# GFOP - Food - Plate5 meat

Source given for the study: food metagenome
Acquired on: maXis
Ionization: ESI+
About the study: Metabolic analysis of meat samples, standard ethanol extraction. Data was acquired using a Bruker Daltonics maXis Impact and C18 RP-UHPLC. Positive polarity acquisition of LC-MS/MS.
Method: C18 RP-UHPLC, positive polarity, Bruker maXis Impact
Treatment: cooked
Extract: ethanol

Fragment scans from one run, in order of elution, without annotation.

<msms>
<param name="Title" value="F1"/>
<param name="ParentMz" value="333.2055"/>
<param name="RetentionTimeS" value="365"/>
<mz>333.2054 287.1480 286.1436 202.0578 201.0549 173.0608 171.0428 150.0582 149.0594 143.0478 135.0435 105.0333</mz>
<rel>14.3 12.6 78.2 9.4 100.0 4.2 6.2 4.3 29.2 5.9 24.6 10.8</rel>
</msms>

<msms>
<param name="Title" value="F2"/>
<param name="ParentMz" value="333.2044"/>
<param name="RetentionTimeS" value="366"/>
<mz>333.2044 287.1477 286.1441 202.0589 201.0549 173.0586 171.0444 149.0611 143.0491 135.0439</mz>
<rel>5.8 12.9 62.3 10.4 100.0 6.7 8.2 16.0 6.4 20.1</rel>
</msms>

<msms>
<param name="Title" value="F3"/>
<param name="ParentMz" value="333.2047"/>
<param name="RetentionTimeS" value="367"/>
<mz>333.2029 331.1887 287.1488 286.1450 253.2193 202.0580 201.0546 171.0439 155.1421 155.0750 151.1022 150.0656 149.0600 147.1183 143.0495 141.1249 135.0435 133.1016 115.0571 112.0751 111.0440 105.0344 95.0865 81.0701</mz>
<rel>45.8 5.9 14.6 58.3 6.9 18.0 100.0 10.2 6.1 5.2 4.1 5.6 37.5 4.5 8.2 5.2 25.0 4.5 4.5 4.2 4.2 15.1 4.9 4.8</rel>
</msms>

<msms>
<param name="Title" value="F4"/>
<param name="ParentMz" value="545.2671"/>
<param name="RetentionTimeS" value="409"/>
<mz>542.3280 526.3344 505.2337 484.2535 483.2504 337.2775 185.0744 184.0737 146.9802 124.9990 104.1074</mz>
<rel>9.2 7.6 11.3 21.5 52.0 8.5 6.6 100.0 10.4 6.8 37.8</rel>
</msms>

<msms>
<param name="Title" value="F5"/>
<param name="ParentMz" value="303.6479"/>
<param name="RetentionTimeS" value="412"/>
<mz>228.9767 216.9761 210.9652 198.9707 190.9699 185.0726 184.0736 180.9583 172.9563 165.0681 163.0161 162.9445 154.9407 149.0119 147.1169 139.0314 136.9320 131.0023 124.9997 112.9888 105.0684 104.1063 98.9821 86.0983</mz>
<rel>15.3 16.9 18.0 19.8 13.0 13.5 100.0 26.7 20.4 9.6 20.9 21.2 46.4 14.5 11.1 13.0 26.2 23.4 30.8 16.9 12.5 44.2 9.1 9.3</rel>
</msms>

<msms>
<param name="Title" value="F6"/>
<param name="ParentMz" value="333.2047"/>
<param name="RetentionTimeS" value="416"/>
<mz>333.2044 331.1949 149.0584 136.0480 135.0437 105.0358</mz>
<rel>100.0 4.9 20.7 3.5 4.9 7.1</rel>
</msms>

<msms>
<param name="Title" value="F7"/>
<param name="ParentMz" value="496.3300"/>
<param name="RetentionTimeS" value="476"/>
<mz>496.3315 494.5735 493.3196 367.2140 353.2682 331.2064 329.1986 311.1902 293.1841 203.1149</mz>
<rel>100.0 4.9 6.1 5.0 6.7 4.2 12.8 19.8 4.5 4.2</rel>
</msms>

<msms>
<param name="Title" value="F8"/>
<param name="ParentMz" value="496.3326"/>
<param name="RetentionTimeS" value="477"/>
<mz>496.3299 494.5644 447.2922 389.2492 311.1889</mz>
<rel>100.0 6.8 5.2 6.5 7.8</rel>
</msms>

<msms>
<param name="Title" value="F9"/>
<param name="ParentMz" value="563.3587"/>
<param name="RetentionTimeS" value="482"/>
<mz>563.3582 561.3433 367.1963 310.3145</mz>
<rel>100.0 45.2 4.8 4.8</rel>
</msms>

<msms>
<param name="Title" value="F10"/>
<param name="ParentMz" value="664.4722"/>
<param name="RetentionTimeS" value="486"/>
<mz>664.4706 662.4183 661.4286 622.0303</mz>
<rel>100.0 13.8 15.4 64.2</rel>
</msms>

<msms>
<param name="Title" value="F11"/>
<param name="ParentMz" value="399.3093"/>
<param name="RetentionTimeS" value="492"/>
<mz>399.3089 337.2080 231.0794 184.0786 175.0166</mz>
<rel>100.0 13.5 9.5 2.5 17.6</rel>
</msms>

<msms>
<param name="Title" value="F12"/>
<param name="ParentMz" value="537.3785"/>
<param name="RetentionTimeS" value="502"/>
<mz>537.3764 535.3651 535.3195 497.2901 337.2159 335.2213</mz>
<rel>100.0 24.9 4.8 6.6 4.5 3.2</rel>
</msms>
